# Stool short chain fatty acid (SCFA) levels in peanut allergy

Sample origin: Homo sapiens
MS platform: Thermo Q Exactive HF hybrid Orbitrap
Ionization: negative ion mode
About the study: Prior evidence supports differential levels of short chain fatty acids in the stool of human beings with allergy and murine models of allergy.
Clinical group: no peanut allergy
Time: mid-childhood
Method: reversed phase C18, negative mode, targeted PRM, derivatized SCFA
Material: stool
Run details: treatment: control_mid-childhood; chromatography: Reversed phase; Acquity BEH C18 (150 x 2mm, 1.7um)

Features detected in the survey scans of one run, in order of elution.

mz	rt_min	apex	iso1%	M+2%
282.9492	5.36	8.8e3	-	-
336.1000	5.36	8.7e3	-	-
329.0926	5.36	8.3e3	-	-
259.8156	5.36	7.9e3	-	-
350.1828	5.36	7.7e3	-	-
367.9058	5.36	7.7e3	-	-
164.8349	5.36	7.3e3	-	-
168.9473	5.36	6.4e3	-	-
186.9111	5.36	6.4e3	-	-
405.8758	5.36	7.3e3	-	-
213.0760	5.36	6.4e3	-	-
301.0703	5.36	2.8e4	-	-
333.0812	5.36	9.1e3	-	-
198.8844	5.36	7.1e3	-	-
332.9156	5.36	6.7e3	-	-
201.0758	5.37	1.3e4	-	-
303.0674	5.37	8.8e3	-	-
426.8475	5.37	6.5e3	-	-
373.9044	5.37	7.9e3	-	-
250.9150	5.37	7.6e3	-	-
204.9657	5.37	7.5e3	-	-
261.8504	5.37	6.3e3	-	-
343.8929	5.38	9.3e3	-	-
220.8703	5.38	7.0e3	-	-
204.9557	5.38	1.1e4	-	-
239.9344	5.38	9.1e3	-	-
187.0601	5.38	7.6e3	-	-
168.9472	5.39	7.3e3	-	-
157.8617	5.39	6.7e3	-	-
258.8914	5.39	6.5e3	-	-
366.9300	5.39	7.3e3	-	-
273.1339	5.39	6.4e3	-	-
180.9302	5.39	6.3e3	-	-
242.8867	5.40	8.5e3	-	-
390.8913	5.40	6.7e3	-	-
175.0600	5.40	8.0e3	-	-
312.9347	5.40	7.1e3	-	-
288.9141	5.40	9.2e3	-	-
266.9940	5.40	8.0e3	-	-
295.8811	5.40	7.6e3	-	-
